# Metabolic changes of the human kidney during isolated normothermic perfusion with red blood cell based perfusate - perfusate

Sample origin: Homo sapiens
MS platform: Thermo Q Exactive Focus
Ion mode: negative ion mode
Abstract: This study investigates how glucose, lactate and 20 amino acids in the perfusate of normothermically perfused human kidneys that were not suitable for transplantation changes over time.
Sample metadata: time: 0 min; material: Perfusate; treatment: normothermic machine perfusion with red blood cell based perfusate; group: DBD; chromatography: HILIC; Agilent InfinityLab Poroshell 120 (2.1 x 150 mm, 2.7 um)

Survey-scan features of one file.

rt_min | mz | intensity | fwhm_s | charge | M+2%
0.31 | 197.061 | 2.4e5 | 1 | - | -
0.31 | 139.932 | 2.4e5 | 2 | - | -
0.31 | 165.935 | 2.3e5 | 1 | - | -
0.31 | 289.087 | 2.1e5 | 1 | - | -
0.31 | 599.551 | 2.0e5 | 1 | 1 | 29
0.31 | 397.108 | 1.8e5 | 1 | - | -
0.31 | 227.071 | 1.5e5 | 1 | - | -
0.31 | 261.838 | 1.4e5 | 2 | - | -
0.31 | 243.066 | 1.4e5 | 1 | - | -
0.31 | 163.917 | 1.3e5 | 2 | - | -
0.31 | 381.113 | 1.3e5 | 1 | - | -
0.31 | 258.864 | 1.3e5 | 4 | - | -
0.31 | 198.905 | 1.2e5 | 2 | - | -
0.31 | 200.850 | 1.2e5 | 2 | - | -
0.31 | 300.979 | 1.1e5 | 2 | - | -
0.31 | 202.903 | 1.0e5 | 2 | - | -
0.31 | 163.040 | 9.4e4 | 1 | - | -
0.31 | 149.060 | 8.8e4 | 2 | - | -
0.31 | 200.858 | 8.4e4 | 2 | - | -
0.31 | 462.669 | 6.8e4 | 1 | - | -
0.31 | 337.905 | 5.8e4 | 2 | - | -
0.31 | 108.925 | 5.7e4 | 2 | - | -
0.31 | 112.040 | 5.2e4 | 3 | - | -
0.31 | 137.940 | 4.9e4 | 2 | - | -
0.31 | 225.854 | 4.8e4 | 1 | - | -
0.31 | 130.944 | 4.4e4 | 3 | - | -
0.31 | 164.071 | 4.4e4 | 2 | - | -
0.31 | 186.925 | 4.3e4 | 2 | - | -
0.31 | 360.742 | 4.2e4 | 1 | - | -
0.31 | 139.051 | 4.0e4 | 4 | - | -
0.31 | 585.853 | 3.7e4 | 3 | - | -
0.31 | 155.071 | 3.0e4 | 3 | - | -
0.32 | 159.894 | 2.6e5 | 2 | - | -
0.32 | 514.635 | 2.5e5 | 1 | 1 | -
0.32 | 105.989 | 2.5e5 | 2 | - | -
0.32 | 338.760 | 2.3e5 | 3 | - | -
0.32 | 249.970 | 2.3e5 | 2 | - | -
0.32 | 237.817 | 2.3e5 | 3 | - | -
0.32 | 219.175 | 2.2e5 | 17 | 1 | -
0.32 | 260.860 | 2.1e5 | 2 | - | -
0.32 | 438.686 | 1.9e5 | 2 | 1 | -
0.32 | 319.776 | 1.8e5 | 2 | - | -
0.32 | 164.895 | 1.7e5 | 2 | - | -
0.32 | 699.476 | 1.7e5 | 1 | 1 | 42
0.32 | 204.904 | 1.6e5 | 2 | - | -
0.32 | 497.632 | 1.5e5 | 2 | 1 | -
0.32 | 616.554 | 1.5e5 | 1 | 1 | 23
0.32 | 238.835 | 1.4e5 | 2 | - | -
0.32 | 156.944 | 1.4e5 | 3 | - | -
0.32 | 113.926 | 1.4e5 | 1 | - | -
0.32 | 238.912 | 1.2e5 | 5 | - | -
0.32 | 213.851 | 1.2e5 | 2 | - | -
0.32 | 334.745 | 1.2e5 | 2 | - | -
0.32 | 111.020 | 1.1e5 | 98 | - | -
0.32 | 141.923 | 1.0e5 | 2 | - | -
0.32 | 138.890 | 1.0e5 | 3 | - | -
0.32 | 538.611 | 9.2e4 | 2 | 1 | -
0.32 | 264.968 | 8.9e4 | 2 | - | -
0.32 | 259.864 | 8.9e4 | 2 | - | -
0.32 | 198.931 | 8.3e4 | 2 | - | -
0.32 | 415.696 | 8.3e4 | 2 | - | -
0.32 | 412.715 | 8.1e4 | 2 | - | -
0.32 | 147.946 | 7.8e4 | 4 | - | -
0.32 | 312.790 | 7.6e4 | 2 | - | -
0.32 | 203.904 | 7.6e4 | 2 | - | -
0.32 | 262.818 | 7.3e4 | 1 | - | -
0.32 | 88.004 | 7.3e4 | 3 | - | -
0.32 | 238.815 | 7.1e4 | 3 | - | -
0.32 | 460.669 | 7.0e4 | 1 | - | -
0.32 | 206.906 | 7.0e4 | 2 | - | -
0.32 | 200.903 | 6.7e4 | 2 | - | -
0.32 | 257.846 | 6.4e4 | 5 | - | -
0.32 | 260.818 | 6.3e4 | 2 | - | -
0.32 | 333.131 | 6.1e4 | 7 | - | -
0.32 | 183.004 | 6.1e4 | 2 | - | -
0.32 | 150.056 | 6.0e4 | 2 | - | -
0.32 | 233.825 | 5.9e4 | 2 | - | -
0.32 | 301.831 | 5.7e4 | 5 | - | -
0.32 | 187.051 | 5.6e4 | 7 | - | -
0.32 | 362.743 | 5.5e4 | 1 | - | -
0.32 | 297.781 | 5.4e4 | 2 | - | -
0.32 | 163.076 | 5.4e4 | 1 | - | -
0.32 | 337.796 | 5.3e4 | 11 | - | -
0.32 | 100.933 | 5.2e4 | 2 | - | -
0.32 | 420.752 | 5.1e4 | 3 | - | -
0.32 | 191.107 | 4.8e4 | 5 | - | -
0.32 | 261.819 | 4.8e4 | 2 | - | -
0.32 | 520.678 | 4.1e4 | 2 | - | -
0.32 | 259.819 | 3.7e4 | 1 | - | -
0.32 | 149.944 | 3.7e4 | 3 | - | -
0.32 | 177.055 | 3.7e4 | 2 | - | -
0.32 | 144.045 | 3.6e4 | 2 | - | -
0.32 | 126.056 | 3.2e4 | 3 | - | -
0.32 | 425.103 | 2.9e4 | 1 | - | -
0.33 | 339.760 | 9.4e4 | 2 | - | -
0.33 | 197.856 | 4.7e4 | 2 | - | -
0.33 | 254.851 | 4.5e4 | 1 | - | -
0.33 | 448.999 | 4.4e4 | 4 | - | -
0.33 | 163.112 | 4.3e4 | 13 | - | -
0.33 | 336.766 | 4.0e4 | 4 | - | -
